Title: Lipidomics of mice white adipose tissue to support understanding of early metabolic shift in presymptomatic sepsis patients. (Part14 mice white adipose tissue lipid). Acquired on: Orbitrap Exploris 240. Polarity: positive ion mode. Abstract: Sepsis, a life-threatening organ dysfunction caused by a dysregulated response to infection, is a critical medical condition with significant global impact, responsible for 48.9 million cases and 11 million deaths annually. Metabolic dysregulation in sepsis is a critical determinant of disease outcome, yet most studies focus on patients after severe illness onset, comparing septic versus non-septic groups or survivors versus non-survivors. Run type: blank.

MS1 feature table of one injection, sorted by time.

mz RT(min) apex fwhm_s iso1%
673.495 17.67 6.1e4 5 -
571.429 17.67 5.4e4 5 -
726.532 17.69 8.9e4 11 -
837.291 17.69 8.4e4 24 -
844.617 17.69 8.2e4 7 -
614.410 17.69 6.0e4 82 -
956.709 17.69 5.9e4 17 -
936.895 17.70 1.7e5 7 78
992.958 17.70 1.3e5 7 78
941.851 17.70 9.7e4 7 60
744.653 17.70 6.6e4 18 -
682.515 17.70 6.5e4 6 -
749.548 17.70 6.4e4 18 -
609.882 17.70 5.2e4 15 -
597.224 17.70 5.0e4 17 -
226.159 17.70 4.7e4 26 -
830.612 17.71 6.0e4 9 -
1014.750 17.71 5.4e4 12 -
748.051 17.71 5.2e4 9 -
673.415 17.71 5.1e4 6 -
782.582 17.72 7.5e4 76 -
1101.315 17.72 6.5e4 27 -
551.345 17.72 4.9e4 11 -
298.347 17.72 4.9e4 8 -
604.455 17.73 7.1e4 34 -
719.535 17.73 6.8e4 20 -
691.505 17.73 6.8e4 5 -
884.648 17.73 6.5e4 8 -
786.700 17.73 6.0e4 3 -
568.348 17.73 5.7e4 30 -
1043.773 17.73 5.6e4 13 -
658.477 17.73 5.3e4 8 -
797.928 17.74 9.3e4 7 -
674.504 17.74 6.8e4 61 -
1076.763 17.74 6.7e4 79 -
833.607 17.74 5.7e4 9 -
611.628 17.75 5.8e4 18 -
251.185 17.75 5.7e4 31 -
880.833 17.75 5.4e4 18 -
1006.974 17.76 1.0e5 7 68
890.650 17.76 7.5e4 5 -
1042.770 17.76 7.4e4 37 -
955.867 17.76 7.3e4 4 -
991.736 17.76 6.8e4 18 -
585.109 17.76 4.8e4 6 -
950.911 17.77 1.2e5 7 56
579.361 17.77 5.4e4 5 -
703.508 17.77 4.9e4 4 -
1068.648 17.77 4.9e4 9 -
835.620 17.77 4.9e4 3 -
865.529 17.77 4.8e4 5 -
779.575 17.78 8.4e4 34 71
772.568 17.78 8.4e4 14 -
965.714 17.78 6.9e4 21 -
849.630 17.78 4.9e4 6 -
373.098 17.78 4.8e4 7 -
631.393 17.80 6.2e4 38 -
807.592 17.80 5.5e4 5 -
369.429 17.80 5.4e4 67 -
768.563 17.81 7.8e4 12 -
469.296 17.81 5.6e4 18 -
796.743 17.81 5.5e4 16 -
446.121 17.81 5.4e4 34 -
611.185 17.81 4.8e4 20 -
799.589 17.82 7.8e4 6 -
499.816 17.82 6.7e4 7 -
766.564 17.82 6.3e4 5 -
1071.791 17.82 5.7e4 5 -
321.264 17.82 5.2e4 4 -
212.143 17.82 4.9e4 7 -
673.414 17.83 5.3e4 8 -
453.398 17.83 5.2e4 11 -
775.565 17.84 6.5e4 32 -
895.334 17.84 5.8e4 15 -
447.904 17.84 4.9e4 10 -
595.372 17.84 4.9e4 17 -
786.701 17.84 4.9e4 4 -
764.894 17.85 7.0e4 7 -
853.624 17.85 6.9e4 5 -
779.248 17.86 1.0e5 12 -
718.530 17.86 8.8e4 12 -
585.443 17.86 6.6e4 27 -
983.716 17.86 6.4e4 18 -
757.556 17.86 6.1e4 5 -
745.457 17.86 5.1e4 9 -
553.408 17.86 4.9e4 20 -
1041.634 17.86 4.9e4 26 -
229.180 17.86 4.7e4 6 -
855.972 17.87 7.9e4 14 -
534.283 17.87 6.8e4 274 -
791.588 17.87 6.6e4 20 -
953.042 17.87 5.7e4 22 -
687.507 17.88 7.6e4 58 -
1020.990 17.88 7.3e4 5 -
803.589 17.88 7.0e4 11 -
796.583 17.88 6.3e4 18 -
1008.731 17.88 5.4e4 11 -
934.029 17.88 5.2e4 5 -
964.926 17.89 1.0e5 8 66
760.226 17.89 9.7e4 5 -
1062.783 17.89 9.5e4 73 -
825.603 17.89 6.7e4 11 -
643.819 17.89 5.5e4 7 -
1077.766 17.89 5.2e4 18 -
1021.993 17.90 8.3e4 3 -
780.571 17.90 6.6e4 5 -
652.412 17.90 5.2e4 50 -
1130.334 17.90 5.1e4 11 -
702.214 17.90 5.1e4 12 -
570.423 17.90 4.9e4 5 -
741.546 17.90 4.8e4 5 -
856.636 17.92 9.2e4 13 -
760.549 17.92 8.5e4 21 -
836.623 17.92 8.1e4 14 -
837.621 17.92 7.2e4 4 -
628.464 17.92 6.5e4 127 -
705.519 17.92 5.6e4 4 -
755.222 17.92 5.5e4 9 100
516.374 17.92 4.9e4 30 -
795.583 17.93 6.9e4 7 -
789.079 17.93 5.8e4 5 -
801.588 17.93 5.8e4 5 -
862.622 17.93 5.2e4 14 -
587.868 17.93 5.1e4 16 -
997.607 17.93 5.0e4 12 -
819.593 17.94 5.3e4 9 -
300.202 17.94 5.1e4 61 -
601.472 17.94 4.7e4 14 -
794.584 17.95 7.3e4 6 -
571.429 17.95 5.9e4 8 -
520.436 17.95 4.8e4 20 -
734.527 17.95 4.7e4 7 -
1100.811 17.96 9.1e4 5 -
788.578 17.96 8.6e4 37 -
832.606 17.96 6.5e4 7 84
806.592 17.96 6.4e4 16 -
834.616 17.96 6.3e4 27 -
772.568 17.97 9.7e4 12 -
759.901 17.97 9.2e4 64 -
743.545 17.97 5.7e4 7 -
656.494 17.97 5.7e4 30 -
796.743 17.97 4.8e4 14 -
701.861 17.98 7.2e4 18 -
817.276 17.98 6.2e4 12 -
978.944 17.98 5.5e4 5 -
927.688 17.99 7.4e4 16 -
777.235 17.99 7.3e4 16 -
607.960 17.99 6.5e4 24 -
1043.773 17.99 6.2e4 18 -
1035.005 17.99 4.8e4 4 -
573.441 17.99 4.8e4 8 -
487.393 18.00 1.6e5 141 -
1072.294 18.00 8.3e4 40 -
895.000 18.00 7.6e4 87 -
786.578 18.00 6.1e4 6 -
508.457 18.00 5.3e4 26 -
703.507 18.01 5.1e4 5 -
1014.752 18.01 4.7e4 7 -
585.109 18.02 6.1e4 4 -
809.592 18.02 5.6e4 11 -
691.506 18.02 5.6e4 5 -
914.678 18.02 5.3e4 20 -
549.918 18.02 5.2e4 10 -
850.627 18.02 5.2e4 6 -
601.375 18.02 5.1e4 9 -
1008.731 18.02 4.8e4 8 -
623.804 18.04 8.5e4 43 -
1130.335 18.04 6.1e4 86 -
614.449 18.04 5.2e4 9 -
848.628 18.05 8.1e4 11 -
460.365 18.05 7.7e4 128 -
993.744 18.05 6.6e4 37 -
300.202 18.05 5.3e4 12 -
695.521 18.06 8.2e4 18 -
813.595 18.06 6.0e4 16 -
710.520 18.06 5.7e4 11 -
229.108 18.06 5.5e4 12 -
865.529 18.06 5.2e4 14 -
578.939 18.06 4.8e4 4 -
1159.356 18.08 6.9e4 4 -
705.520 18.08 5.9e4 22 -
257.197 18.08 5.1e4 39 -
762.820 18.08 5.1e4 6 -
527.402 18.08 5.0e4 5 -
1034.823 18.09 7.1e4 87 -
992.958 18.09 6.8e4 3 64
728.535 18.09 5.7e4 9 -
466.374 18.09 4.8e4 14 -
744.653 18.10 6.2e4 18 -
953.042 18.10 5.3e4 8 -
749.548 18.10 4.7e4 7 -
686.440 18.11 1.0e5 276 -
760.552 18.11 8.5e4 14 -
775.689 18.11 7.5e4 49 -
604.791 18.11 7.5e4 29 -
798.929 18.11 6.3e4 3 -
735.538 18.11 5.7e4 11 -
529.332 18.11 4.8e4 9 -
894.662 18.12 7.3e4 47 -
835.618 18.12 5.9e4 16 -
